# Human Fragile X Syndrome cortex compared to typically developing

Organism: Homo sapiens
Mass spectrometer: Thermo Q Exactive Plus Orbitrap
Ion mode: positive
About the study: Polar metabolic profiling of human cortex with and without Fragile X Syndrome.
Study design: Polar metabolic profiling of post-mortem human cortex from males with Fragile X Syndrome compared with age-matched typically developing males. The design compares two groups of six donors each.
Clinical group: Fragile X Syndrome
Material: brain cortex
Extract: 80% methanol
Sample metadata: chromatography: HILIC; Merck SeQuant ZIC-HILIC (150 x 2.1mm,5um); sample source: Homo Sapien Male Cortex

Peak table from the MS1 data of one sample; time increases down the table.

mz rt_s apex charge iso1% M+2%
232.191 299 9.9e4 - - -
89.060 299 8.7e4 - - -
311.179 299 8.2e4 - - -
102.055 299 7.0e4 - - -
303.112 299 5.5e4 - - -
104.107 300 4.9e5 - - -
175.108 300 3.6e5 - - -
105.066 300 1.3e5 - - -
284.197 300 1.1e5 - - -
144.982 302 4.0e5 - - -
126.066 302 3.1e5 - - -
146.980 302 2.2e5 - - -
180.032 302 1.9e5 - - -
186.076 302 1.5e5 - - -
232.064 302 1.3e5 - - -
300.277 302 1.2e5 - - -
142.086 302 1.2e5 - - -
281.113 302 9.9e4 - - -
131.163 302 9.7e4 - - -
126.055 302 9.1e4 - - -
213.160 302 8.3e4 - - -
240.142 302 8.1e4 - - -
88.078 302 7.3e4 - - -
115.123 303 5.4e5 - - -
401.250 303 1.8e5 - - -
161.096 303 8.7e4 - - -
238.082 303 7.9e4 - - -
95.061 305 2.3e5 - - -
146.027 305 2.1e5 - - -
74.072 305 1.6e5 - - -
120.066 305 1.6e5 - - -
122.097 305 1.2e5 - - -
130.086 305 9.7e4 - - -
119.086 306 4.7e5 - - -
84.081 306 4.0e5 - - -
144.138 306 1.5e5 - - -
205.086 306 1.4e5 - - -
208.064 306 1.4e5 - - -
295.140 306 1.2e5 - - -
341.156 306 9.8e4 - - -
213.094 306 9.0e4 - - -
129.102 307 4.9e5 - - -
224.114 307 2.4e5 - - -
139.098 307 1.2e5 - - -
203.102 309 2.4e5 - - -
101.041 309 1.7e5 - - -
120.102 309 1.7e5 - - -
178.086 309 1.2e5 - - -
94.040 310 5.2e5 - - -
181.010 310 4.4e5 - - -
193.088 310 4.0e5 - - -
210.114 310 3.6e5 - - -
120.019 310 3.6e5 - - -
208.099 310 2.8e5 - - -
283.128 310 1.4e5 - - -
252.053 310 1.4e5 - - -
370.115 310 1.1e5 - - -
372.186 312 4.1e5 - - -
240.109 312 2.3e5 - - -
296.062 312 1.5e5 - - -
172.097 312 1.5e5 - - -
242.067 313 4.5e5 2 28 -
183.186 313 1.9e5 - - -
253.118 313 1.7e5 - - -
116.107 313 1.6e5 - - -
311.040 313 9.5e4 - - -
169.097 315 6.4e5 - - -
160.025 315 4.9e5 - - -
431.091 315 1.2e5 - - -
236.150 315 1.2e5 - - -
205.118 316 6.5e5 - - -
137.058 316 6.3e5 - - -
152.071 316 5.4e5 - - -
243.170 316 2.4e5 - - -
175.999 316 8.8e4 - - -
137.032 317 4.2e5 - - -
94.066 317 4.1e5 - - -
502.409 317 1.6e5 - - -
133.099 319 1.8e5 - - -
174.076 319 1.7e5 - - -
143.154 319 1.2e5 - - -
211.200 319 1.1e5 - - -
269.137 319 9.1e4 - - -
297.072 319 7.1e4 - - -
268.128 319 6.5e4 - - -
132.107 320 3.2e5 - - -
136.076 320 2.3e5 - - -
204.132 320 1.8e5 - - -
200.054 320 1.4e5 - - -
245.149 320 1.1e5 - - -
328.096 320 1.0e5 - - -
268.104 320 7.1e4 - - -
270.145 320 5.9e4 - - -
227.114 322 9.5e4 - - -
269.059 322 8.9e4 - - -
114.128 323 1.2e5 - - -
175.131 323 1.0e5 - - -
143.118 323 5.8e4 - - -
246.108 324 5.5e5 - - -
87.094 324 8.9e4 - - -
227.139 324 7.2e4 - - -
247.148 324 4.5e4 - - -
134.060 326 1.1e5 - - -
268.126 326 7.8e4 - - -
112.087 326 4.6e4 - - -
377.117 327 2.4e5 - - -
239.102 327 8.4e4 - - -
202.118 327 5.5e4 - - -
268.090 327 4.3e4 - - -
84.045 329 3.6e5 - - -
121.072 329 1.3e5 - - -
259.103 329 8.9e4 - - -
143.041 329 8.9e4 - - -
172.112 329 8.8e4 - - -
247.111 329 6.0e4 - - -
389.345 329 5.0e4 - - -
316.223 329 4.5e4 - - -
232.190 330 7.1e4 - - -
261.094 330 6.9e4 - - -
147.065 330 5.4e4 - - -
160.169 330 3.3e4 - - -
140.068 332 3.2e5 - - -
177.134 332 1.4e5 - - -
203.074 332 7.8e4 - - -
148.097 332 7.3e4 - - -
184.068 332 5.9e4 - - -
140.143 332 5.2e4 - - -
176.139 332 4.6e4 - - -
156.042 333 4.3e5 - - -
85.029 333 2.8e5 - - -
263.061 333 9.2e4 - - -
318.191 333 8.2e4 - - -
286.237 333 6.7e4 - - -
183.168 333 5.2e4 - - -
99.092 333 5.0e4 - - -
145.049 334 1.6e5 - - -
124.036 334 9.8e4 - - -
89.060 334 6.6e4 - - -
235.080 334 4.4e4 - - -
257.053 336 4.2e5 - - -
279.093 336 2.8e5 - - -
382.146 336 2.3e5 - - -
146.980 336 2.2e5 - - -
443.082 336 8.9e4 - - -
293.056 336 8.6e4 - - -
109.076 336 7.2e4 - - -
165.062 336 7.2e4 - - -
581.132 336 5.7e4 - - -
256.263 336 5.4e4 - - -
97.084 336 3.7e4 - - -
271.074 337 2.0e5 - - -
459.169 337 7.2e4 - - -
185.165 337 6.9e4 - - -
156.150 337 6.9e4 - - -
217.154 337 6.7e4 - - -
104.053 339 5.7e5 - - -
242.082 339 2.6e5 - - -
110.072 339 2.2e5 - - -
118.079 339 2.1e5 - - -
300.278 339 8.3e4 - - -
89.071 339 6.5e4 - - -
193.155 340 3.1e5 - - -
502.157 340 2.3e5 - - -
321.201 340 1.4e5 - - -
417.376 340 1.2e5 - - -
200.049 340 1.2e5 - - -
303.191 340 1.1e5 - - -
125.107 340 9.8e4 - - -
601.333 340 8.2e4 - - -
198.083 340 6.8e4 - - -
118.080 342 5.6e5 - - -
118.078 342 4.3e5 - - -
118.096 342 3.6e5 - - -
132.107 342 1.6e5 - - -
273.121 342 1.5e5 - - -
274.092 342 1.3e5 - - -
156.158 342 8.5e4 - - -
172.169 342 8.4e4 - - -
657.232 342 8.2e4 - - -
159.157 342 6.5e4 - - -
118.072 343 4.6e5 - - -
309.041 343 3.4e5 - - -
80.050 343 1.2e5 - - -
269.211 343 1.2e5 - - -
186.087 343 1.0e5 - - -
279.101 343 1.0e5 - - -
118.074 344 6.5e5 - - -
202.071 344 6.1e5 - - -
257.147 344 3.3e5 - - -
328.160 344 3.2e5 - - -
127.073 344 2.5e5 - - -
264.155 344 1.8e5 - - -
173.092 344 1.6e5 - - -
106.087 344 1.6e5 - - -
151.056 344 1.4e5 - - -
567.136 344 1.1e5 - - -
94.040 344 8.9e4 - - -
107.071 344 8.5e4 - - -
328.136 346 2.1e5 - - -
510.163 346 1.7e5 - - -
292.048 346 1.3e5 - - -
577.123 346 1.1e5 - - -
117.103 346 7.7e4 - - -
87.027 347 3.3e5 - - -
137.062 347 2.3e5 - - -
137.055 347 1.9e5 - - -
137.031 347 1.5e5 - - -
214.119 347 1.0e5 - - -
213.094 347 9.4e4 - - -
247.085 347 8.6e4 - - -
319.140 347 7.7e4 - - -
232.129 349 1.2e5 - - -
341.135 349 9.1e4 - - -
86.006 349 6.4e4 - - -
188.128 350 4.1e5 - - -
164.092 350 2.7e5 - - -
576.127 350 1.8e5 - - -
141.066 350 1.7e5 - - -
288.191 350 1.5e5 - - -
188.176 350 1.4e5 - - -
85.011 350 1.3e5 - - -
171.100 350 1.1e5 - - -
128.107 350 1.0e5 - - -
105.037 350 9.9e4 - - -
233.113 350 9.8e4 - - -
310.059 350 9.6e4 - - -
316.223 350 9.4e4 - - -
89.060 350 9.2e4 - - -
82.066 350 7.8e4 - - -
175.068 350 7.0e4 - - -
137.052 352 6.1e5 - - -
443.152 352 3.7e5 - - -
118.045 352 2.8e5 - - -
137.063 352 1.8e5 - - -
270.084 352 1.5e5 - - -
124.059 352 1.3e5 - - -
140.011 352 1.0e5 - - -
213.160 352 9.0e4 - - -
231.097 352 7.6e4 - - -
134.118 353 1.1e5 - - -
184.064 353 8.7e4 - - -
292.066 353 8.0e4 - - -
91.029 353 7.9e4 - - -
211.108 353 7.0e4 - - -
150.053 354 2.2e5 - - -
313.052 354 1.2e5 - - -
134.031 354 1.0e5 - - -
206.094 354 9.7e4 - - -
104.055 354 8.5e4 - - -
89.071 354 7.2e4 - - -
272.125 356 2.6e5 - - -
314.146 356 2.6e5 - - -
327.166 356 1.5e5 - - -
142.065 356 1.4e5 - - -
188.079 356 1.3e5 - - -
118.046 356 1.2e5 - - -
189.067 356 1.1e5 - - -
119.093 356 1.0e5 - - -
153.057 356 1.0e5 - - -
284.134 356 1.0e5 - - -
183.149 356 9.8e4 - - -
88.078 356 8.2e4 - - -
144.081 357 6.2e5 - - -
132.081 357 4.4e5 - - -
170.060 357 2.9e5 - - -
150.053 357 1.8e5 - - -
154.072 357 1.2e5 - - -
271.093 357 9.4e4 - - -
169.061 357 9.1e4 - - -
118.101 359 2.0e5 - - -
115.054 359 1.2e5 - - -
212.103 359 1.0e5 - - -
373.321 359 9.8e4 - - -
160.076 359 8.7e4 - - -
194.022 359 7.7e4 - - -
244.129 359 7.7e4 - - -
143.073 359 7.6e4 - - -
227.079 360 5.1e5 - - -
251.069 360 3.9e5 - - -
273.090 360 3.6e5 - - -
172.060 360 3.0e5 - - -
126.066 360 3.0e5 - - -
258.108 360 2.9e5 - - -
156.065 360 1.8e5 - - -
385.255 360 1.5e5 - - -
156.158 360 1.5e5 - - -
115.087 360 9.1e4 - - -
241.180 360 8.0e4 - - -
256.263 360 7.3e4 - - -
175.108 360 7.2e4 - - -
208.133 360 5.9e4 - - -
239.139 362 4.2e5 - - -
322.187 362 3.1e5 1 19 -
211.069 362 2.2e5 - - -
253.044 362 1.8e5 - - -
249.061 362 1.6e5 - - -
215.048 362 1.1e5 - - -
125.107 362 1.0e5 - - -
233.059 362 9.8e4 - - -
130.065 362 9.3e4 - - -
72.045 362 7.9e4 - - -
82.066 362 5.8e4 - - -
98.097 363 2.7e5 - - -
140.126 363 2.2e5 - - -
243.053 363 1.4e5 - - -
357.249 363 7.2e4 - - -
406.193 363 7.0e4 - - -
162.112 363 5.7e4 - - -
172.112 364 3.2e5 - - -
279.093 364 3.2e5 - - -
243.185 364 2.1e5 - - -
512.174 364 1.9e5 - - -
294.181 364 1.7e5 - - -
238.012 364 1.5e5 - - -
534.155 364 1.4e5 - - -
122.097 364 1.3e5 - - -
223.069 364 1.2e5 - - -
142.123 364 1.0e5 - - -
182.104 364 1.0e5 - - -
173.021 364 8.7e4 - - -
169.134 364 8.0e4 - - -
86.006 364 6.9e4 - - -
118.123 364 5.6e4 - - -
210.196 366 6.1e5 - - -
112.022 366 5.5e5 - - -
141.139 366 4.3e5 - - -
161.092 366 4.1e5 - - -
129.102 366 2.4e5 - - -
270.073 366 2.0e5 - - -
178.086 366 1.3e5 - - -
280.162 366 9.3e4 - - -
162.022 366 7.7e4 - - -
657.234 366 6.9e4 - - -
100.051 367 6.5e5 - - -
130.032 367 5.7e5 - - -
96.081 367 4.8e5 - - -
148.060 367 3.2e5 - - -
307.165 367 2.9e5 1 17 -
173.042 367 2.3e5 - - -
284.160 367 2.3e5 - - -
129.066 367 1.4e5 - - -
188.092 367 6.5e4 - - -
284.961 367 6.3e4 - - -
300.278 367 5.3e4 - - -
119.016 369 4.0e5 - - -
144.066 369 3.5e5 - - -
106.050 369 2.9e5 - - -
199.063 369 2.3e5 - - -
367.143 369 8.8e4 - - -
136.043 369 5.2e4 - - -
416.373 370 3.5e5 1 32 -
176.092 370 2.1e5 - - -
179.048 370 1.7e5 - - -
95.086 370 6.0e4 - - -
313.176 370 4.3e4 - - -
222.097 372 5.4e5 - - -
190.107 372 3.6e5 - - -
96.045 372 1.9e5 - - -
192.050 372 9.1e4 - - -
247.112 372 8.8e4 - - -
205.082 372 8.5e4 - - -
343.136 372 7.6e4 - - -
161.096 372 7.1e4 - - -
324.217 372 7.1e4 - - -
277.199 372 6.8e4 - - -
227.064 372 6.0e4 - - -
191.055 372 5.8e4 - - -
114.092 373 6.6e5 - - -
184.181 373 4.3e5 1 17 -
125.071 373 3.4e5 - - -
87.092 373 2.0e5 - - -
159.149 373 1.9e5 - - -
150.077 373 1.7e5 - - -
113.048 373 1.2e5 - - -
455.180 373 1.1e5 - - -
75.027 373 9.5e4 - - -
254.113 373 9.5e4 - - -
230.113 373 6.8e4 - - -
112.055 373 6.0e4 - - -
83.086 373 5.5e4 - - -
121.040 373 5.0e4 - - -
205.118 375 6.5e5 1 8 -
204.134 375 2.6e5 - - -
282.048 375 2.5e5 - - -
267.155 375 1.3e5 - - -
297.105 375 1.2e5 - - -
269.112 375 1.1e5 - - -
295.129 375 1.1e5 - - -
146.081 375 8.6e4 - - -
109.101 375 4.4e4 - - -
182.165 376 3.3e5 - - -
157.134 376 2.1e5 - - -
357.151 376 1.3e5 - - -
172.170 376 9.0e4 - - -
95.024 376 9.0e4 - - -
171.138 376 8.7e4 - - -
509.160 376 5.7e4 - - -
228.171 376 5.5e4 - - -
194.118 377 5.2e5 - - -
130.061 377 3.8e5 - - -
